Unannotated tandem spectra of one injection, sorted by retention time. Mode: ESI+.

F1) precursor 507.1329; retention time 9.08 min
1. 219.173 : 87
2. 235.170 : 1000
3. 236.173 : 225
4. 237.183 : 160
5. 238.187 : 44
6. 345.098 : 579
7. 346.100 : 110

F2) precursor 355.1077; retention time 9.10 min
1. 135.045 : 1000
2. 136.048 : 74
3. 137.059 : 281
4. 138.065 : 55
5. 143.047 : 53
6. 149.020 : 61
7. 151.039 : 179
8. 177.054 : 57
9. 325.101 : 98
10. 355.109 : 66

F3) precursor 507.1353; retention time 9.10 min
1. 177.050 : 54
2. 217.165 : 55
3. 219.172 : 105
4. 235.170 : 471
5. 236.174 : 188
6. 237.179 : 88
7. 345.099 : 1000
8. 346.103 : 252

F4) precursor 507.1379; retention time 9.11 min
1. 235.172 : 232
2. 236.177 : 59
3. 237.186 : 53
4. 345.098 : 1000
5. 346.107 : 195

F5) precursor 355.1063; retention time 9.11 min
1. 94.047 : 48
2. 135.045 : 1000
3. 136.054 : 68
4. 137.059 : 227
5. 138.067 : 62
6. 151.037 : 173
7. 177.048 : 47
8. 203.106 : 50
9. 325.111 : 136

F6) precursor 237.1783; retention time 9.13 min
1. 81.069 : 399
2. 93.070 : 325
3. 111.080 : 510
4. 119.086 : 309
5. 121.100 : 327
6. 123.119 : 445
7. 135.118 : 295
8. 149.098 : 1000
9. 161.134 : 305
10. 219.176 : 667

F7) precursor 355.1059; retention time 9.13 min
1. 135.045 : 1000
2. 136.047 : 94
3. 137.060 : 333
4. 143.084 : 50
5. 145.033 : 70
6. 149.026 : 56
7. 151.039 : 139
8. 165.086 : 51
9. 177.055 : 127
10. 325.123 : 104

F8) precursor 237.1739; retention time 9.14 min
1. 81.070 : 298
2. 93.070 : 260
3. 107.085 : 290
4. 111.079 : 388
5. 123.117 : 456
6. 133.102 : 312
7. 149.097 : 1000
8. 161.133 : 282
9. 163.111 : 373
10. 219.175 : 471

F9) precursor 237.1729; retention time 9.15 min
1. 95.086 : 264
2. 105.070 : 245
3. 109.100 : 250
4. 111.082 : 357
5. 123.117 : 512
6. 133.101 : 266
7. 135.118 : 278
8. 149.097 : 1000
9. 161.131 : 322
10. 219.177 : 433

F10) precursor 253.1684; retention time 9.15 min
1. 95.085 : 1000
2. 107.086 : 343
3. 109.102 : 457
4. 111.081 : 361
5. 123.082 : 461
6. 123.117 : 346
7. 133.101 : 357
8. 151.113 : 374
9. 189.165 : 518
10. 207.173 : 982

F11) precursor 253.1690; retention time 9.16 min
1. 95.085 : 726
2. 97.065 : 335
3. 97.100 : 292
4. 107.086 : 344
5. 109.101 : 300
6. 111.083 : 283
7. 123.080 : 455
8. 123.117 : 282
9. 189.165 : 343
10. 207.175 : 1000

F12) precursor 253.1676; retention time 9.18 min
1. 69.069 : 380
2. 95.085 : 717
3. 97.065 : 237
4. 107.085 : 363
5. 109.103 : 316
6. 111.080 : 290
7. 123.081 : 282
8. 125.095 : 272
9. 189.165 : 450
10. 207.174 : 1000

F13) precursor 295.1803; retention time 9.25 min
1. 105.070 : 323
2. 119.086 : 316
3. 133.102 : 471
4. 147.083 : 423
5. 157.104 : 184
6. 161.095 : 497
7. 175.112 : 300
8. 175.149 : 1000
9. 217.158 : 451
10. 218.159 : 155

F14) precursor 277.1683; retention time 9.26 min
1. 105.070 : 378
2. 119.086 : 402
3. 131.085 : 243
4. 133.102 : 533
5. 147.080 : 406
6. 147.114 : 163
7. 161.096 : 202
8. 175.112 : 170
9. 175.148 : 1000
10. 217.159 : 210

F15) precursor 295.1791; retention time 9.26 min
1. 105.070 : 417
2. 119.085 : 375
3. 133.101 : 458
4. 147.081 : 441
5. 157.101 : 166
6. 161.097 : 391
7. 175.114 : 255
8. 175.148 : 1000
9. 189.162 : 173
10. 217.159 : 302

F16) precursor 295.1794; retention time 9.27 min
1. 105.070 : 319
2. 119.086 : 281
3. 131.087 : 134
4. 133.103 : 434
5. 147.081 : 509
6. 157.103 : 138
7. 161.095 : 329
8. 175.112 : 219
9. 175.148 : 1000
10. 217.158 : 359

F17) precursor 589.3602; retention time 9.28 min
1. 217.158 : 129
2. 277.181 : 1000
3. 278.185 : 223
4. 295.191 : 104

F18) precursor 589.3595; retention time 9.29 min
1. 217.159 : 102
2. 277.180 : 1000
3. 278.184 : 184
4. 295.190 : 109

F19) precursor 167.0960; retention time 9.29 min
1. 77.039 : 212
2. 79.055 : 565
3. 80.057 : 121
4. 91.055 : 781
5. 93.070 : 368
6. 105.070 : 1000
7. 107.086 : 697
8. 119.085 : 214
9. 121.101 : 548
10. 122.103 : 128

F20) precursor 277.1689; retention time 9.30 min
1. 105.070 : 370
2. 119.086 : 409
3. 131.086 : 157
4. 133.101 : 538
5. 147.082 : 396
6. 149.097 : 142
7. 161.098 : 161
8. 175.112 : 177
9. 175.149 : 1000
10. 217.160 : 245

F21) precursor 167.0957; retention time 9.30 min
1. 77.039 : 314
2. 79.055 : 671
3. 91.055 : 610
4. 93.071 : 439
5. 103.055 : 159
6. 105.071 : 1000
7. 106.078 : 161
8. 107.086 : 805
9. 119.086 : 121
10. 121.102 : 531

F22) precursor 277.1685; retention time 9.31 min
1. 105.070 : 365
2. 119.086 : 416
3. 131.086 : 161
4. 133.102 : 480
5. 147.082 : 391
6. 157.102 : 160
7. 161.097 : 196
8. 175.116 : 182
9. 175.149 : 1000
10. 217.161 : 209

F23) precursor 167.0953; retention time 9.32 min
1. 77.038 : 274
2. 79.055 : 859
3. 91.054 : 896
4. 93.070 : 494
5. 103.055 : 157
6. 105.070 : 1000
7. 106.076 : 172
8. 107.086 : 880
9. 121.101 : 932
10. 122.104 : 154

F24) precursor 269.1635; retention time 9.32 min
1. 81.072 : 186
2. 83.048 : 309
3. 99.049 : 88
4. 101.061 : 1000
5. 107.084 : 184
6. 123.116 : 310
7. 127.072 : 95
8. 149.138 : 93
9. 173.131 : 101
10. 191.140 : 104

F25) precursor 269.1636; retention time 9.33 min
1. 81.069 : 123
2. 83.048 : 377
3. 95.085 : 108
4. 101.059 : 1000
5. 107.086 : 297
6. 123.116 : 406
7. 133.100 : 120
8. 147.119 : 117
9. 153.092 : 80
10. 191.141 : 124

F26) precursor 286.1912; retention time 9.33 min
1. 81.069 : 160
2. 83.050 : 295
3. 101.060 : 1000
4. 107.085 : 202
5. 123.117 : 579
6. 129.053 : 279
7. 173.128 : 145
8. 191.146 : 154
9. 209.154 : 115
10. 233.152 : 113

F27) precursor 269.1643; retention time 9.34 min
1. 81.070 : 199
2. 83.049 : 383
3. 95.083 : 79
4. 101.060 : 1000
5. 107.086 : 221
6. 119.084 : 82
7. 123.117 : 466
8. 129.055 : 103
9. 133.100 : 138
10. 191.143 : 141

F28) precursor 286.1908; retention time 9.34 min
1. 81.071 : 186
2. 83.049 : 347
3. 95.085 : 118
4. 101.061 : 1000
5. 102.064 : 170
6. 107.086 : 375
7. 123.117 : 948
8. 129.054 : 259
9. 175.109 : 114
10. 191.146 : 402

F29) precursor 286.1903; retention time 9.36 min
1. 81.071 : 66
2. 83.049 : 214
3. 101.060 : 1000
4. 107.085 : 240
5. 119.084 : 51
6. 123.118 : 680
7. 127.073 : 51
8. 129.054 : 274
9. 153.105 : 61
10. 191.140 : 152

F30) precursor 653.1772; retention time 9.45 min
1. 105.039 : 60
2. 147.043 : 116
3. 207.184 : 77
4. 326.182 : 55
5. 345.095 : 1000
6. 345.161 : 172
7. 346.100 : 315

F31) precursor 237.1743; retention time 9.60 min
1. 93.070 : 729
2. 95.086 : 604
3. 105.070 : 557
4. 107.086 : 975
5. 109.102 : 775
6. 119.086 : 437
7. 121.102 : 856
8. 135.118 : 607
9. 145.101 : 543
10. 159.117 : 1000

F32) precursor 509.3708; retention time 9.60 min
1. 109.103 : 48
2. 159.118 : 58
3. 161.131 : 77
4. 191.180 : 383
5. 192.184 : 46
6. 201.165 : 267
7. 219.174 : 1000
8. 220.179 : 157
9. 237.185 : 552
10. 238.186 : 93

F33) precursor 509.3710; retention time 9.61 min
1. 121.101 : 45
2. 159.116 : 65
3. 161.135 : 61
4. 191.181 : 393
5. 192.184 : 53
6. 201.164 : 251
7. 219.175 : 1000
8. 220.179 : 164
9. 237.185 : 657
10. 238.189 : 93

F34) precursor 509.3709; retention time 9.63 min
1. 159.117 : 111
2. 161.132 : 59
3. 191.181 : 380
4. 192.186 : 60
5. 201.166 : 225
6. 202.168 : 50
7. 219.175 : 1000
8. 220.179 : 178
9. 237.185 : 598
10. 238.187 : 145

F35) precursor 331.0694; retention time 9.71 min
1. 95.083 : 66
2. 170.112 : 44
3. 316.057 : 1000
4. 316.147 : 74
5. 317.065 : 169

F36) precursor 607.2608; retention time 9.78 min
1. 97.029 : 1000
2. 133.101 : 592
3. 137.096 : 269
4. 149.132 : 106
5. 191.144 : 697
6. 192.149 : 147
7. 209.153 : 325
8. 219.071 : 98
9. 237.082 : 122
10. 317.064 : 116

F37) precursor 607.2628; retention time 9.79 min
1. 97.029 : 1000
2. 98.032 : 105
3. 133.102 : 505
4. 137.098 : 269
5. 149.130 : 82
6. 177.057 : 65
7. 191.144 : 688
8. 209.155 : 453
9. 210.155 : 75
10. 237.079 : 86

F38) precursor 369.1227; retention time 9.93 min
1. 135.045 : 70
2. 135.085 : 58
3. 149.023 : 90
4. 151.077 : 1000
5. 152.077 : 91
6. 169.121 : 43
7. 173.059 : 108
8. 321.248 : 50
9. 339.119 : 116
10. 340.132 : 59

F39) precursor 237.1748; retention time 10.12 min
1. 97.064 : 202
2. 105.070 : 210
3. 111.082 : 550
4. 121.101 : 207
5. 147.118 : 176
6. 163.113 : 165
7. 189.131 : 324
8. 204.150 : 655
9. 219.176 : 1000
10. 220.175 : 174

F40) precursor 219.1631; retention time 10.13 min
1. 97.064 : 228
2. 109.100 : 189
3. 111.080 : 913
4. 119.085 : 169
5. 135.081 : 163
6. 145.107 : 163
7. 147.119 : 187
8. 163.114 : 154
9. 189.129 : 850
10. 204.151 : 1000

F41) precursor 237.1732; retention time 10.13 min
1. 97.065 : 201
2. 111.081 : 629
3. 135.081 : 153
4. 147.117 : 176
5. 163.112 : 187
6. 189.128 : 287
7. 204.152 : 758
8. 205.154 : 127
9. 219.175 : 1000
10. 220.176 : 185

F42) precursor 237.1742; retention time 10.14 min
1. 97.065 : 179
2. 109.102 : 107
3. 111.080 : 605
4. 147.117 : 170
5. 163.112 : 154
6. 189.128 : 324
7. 204.152 : 715
8. 205.155 : 137
9. 219.176 : 1000
10. 220.179 : 180

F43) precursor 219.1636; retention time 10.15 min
1. 97.065 : 260
2. 109.101 : 122
3. 111.081 : 728
4. 135.082 : 194
5. 147.116 : 123
6. 163.111 : 194
7. 189.128 : 873
8. 190.132 : 118
9. 204.152 : 1000
10. 205.156 : 197

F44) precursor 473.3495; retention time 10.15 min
1. 219.175 : 1000
2. 220.179 : 154
3. 237.185 : 701
4. 238.189 : 113

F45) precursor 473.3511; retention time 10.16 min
1. 219.175 : 1000
2. 220.179 : 144
3. 237.186 : 738
4. 238.190 : 127

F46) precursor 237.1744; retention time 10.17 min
1. 97.065 : 175
2. 111.081 : 538
3. 135.081 : 119
4. 147.118 : 123
5. 163.112 : 156
6. 189.129 : 315
7. 204.152 : 748
8. 205.154 : 98
9. 219.175 : 1000
10. 220.179 : 150

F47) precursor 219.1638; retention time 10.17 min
1. 97.065 : 199
2. 105.069 : 105
3. 111.081 : 596
4. 135.082 : 165
5. 147.118 : 124
6. 163.112 : 197
7. 189.128 : 874
8. 190.131 : 133
9. 204.152 : 1000
10. 205.156 : 135

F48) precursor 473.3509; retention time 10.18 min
1. 219.175 : 1000
2. 220.180 : 130
3. 237.186 : 720
4. 238.190 : 112

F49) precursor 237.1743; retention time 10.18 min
1. 97.066 : 175
2. 109.102 : 90
3. 111.081 : 524
4. 135.082 : 104
5. 147.117 : 147
6. 163.113 : 144
7. 189.128 : 310
8. 204.152 : 730
9. 219.175 : 1000
10. 220.179 : 143

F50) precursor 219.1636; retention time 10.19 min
1. 97.065 : 218
2. 109.101 : 95
3. 111.081 : 666
4. 135.080 : 135
5. 147.118 : 125
6. 163.113 : 175
7. 189.128 : 914
8. 190.132 : 114
9. 204.152 : 1000
10. 205.155 : 128

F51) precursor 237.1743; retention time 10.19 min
1. 97.066 : 174
2. 111.081 : 546
3. 135.081 : 112
4. 147.118 : 141
5. 163.113 : 153
6. 189.128 : 328
7. 204.152 : 747
8. 205.156 : 93
9. 219.175 : 1000
10. 220.178 : 139

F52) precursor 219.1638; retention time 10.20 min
1. 97.065 : 230
2. 109.102 : 93
3. 111.081 : 703
4. 135.082 : 156
5. 147.118 : 135
6. 163.112 : 182
7. 189.128 : 875
8. 190.132 : 119
9. 204.151 : 1000
10. 205.155 : 120

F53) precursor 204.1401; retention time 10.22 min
1. 81.069 : 77
2. 91.054 : 105
3. 95.087 : 45
4. 105.069 : 59
5. 143.082 : 63
6. 147.078 : 46
7. 147.124 : 45
8. 161.095 : 58
9. 189.127 : 1000
10. 190.132 : 162

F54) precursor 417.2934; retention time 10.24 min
1. 181.118 : 42
2. 219.175 : 1000
3. 220.178 : 194
4. 237.186 : 340
5. 238.192 : 70

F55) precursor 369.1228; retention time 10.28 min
1. 135.045 : 1000
2. 136.048 : 177
3. 147.054 : 49
4. 151.077 : 443
5. 165.056 : 270
6. 204.097 : 50
7. 219.103 : 68
8. 339.127 : 57
9. 339.175 : 71

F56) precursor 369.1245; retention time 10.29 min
1. 107.085 : 58
2. 123.117 : 59
3. 135.045 : 1000
4. 136.049 : 110
5. 151.079 : 307
6. 165.066 : 191
7. 226.135 : 49
8. 249.155 : 57
9. 339.123 : 64
10. 339.162 : 105

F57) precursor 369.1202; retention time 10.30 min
1. 91.057 : 67
2. 135.045 : 1000
3. 135.104 : 67
4. 136.052 : 92
5. 137.109 : 67
6. 151.077 : 225
7. 165.060 : 74
8. 189.090 : 61
9. 249.171 : 66
10. 339.122 : 113

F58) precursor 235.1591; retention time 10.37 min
1. 97.066 : 253
2. 105.071 : 149
3. 107.086 : 126
4. 111.081 : 456
5. 135.078 : 183
6. 135.116 : 134
7. 147.116 : 159
8. 189.129 : 333
9. 204.153 : 834
10. 219.174 : 1000

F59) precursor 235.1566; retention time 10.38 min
1. 97.065 : 194
2. 105.069 : 128
3. 109.101 : 152
4. 111.081 : 675
5. 135.081 : 158
6. 147.118 : 117
7. 163.112 : 136
8. 189.127 : 282
9. 204.151 : 861
10. 219.176 : 1000

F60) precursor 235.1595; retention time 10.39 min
1. 97.065 : 226
2. 109.102 : 101
3. 111.080 : 610
4. 135.082 : 143
5. 147.119 : 172
6. 159.119 : 111
7. 163.113 : 185
8. 189.129 : 310
9. 204.151 : 936
10. 219.175 : 1000

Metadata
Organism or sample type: Eremophila dempsteri
Acquired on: micrOTOF-Q II
Study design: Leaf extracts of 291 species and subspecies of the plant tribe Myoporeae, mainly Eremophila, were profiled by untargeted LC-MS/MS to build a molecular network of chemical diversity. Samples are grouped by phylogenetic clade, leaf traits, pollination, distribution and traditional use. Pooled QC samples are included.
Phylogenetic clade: h
Setting: eremean
Material: leaf extract
Title: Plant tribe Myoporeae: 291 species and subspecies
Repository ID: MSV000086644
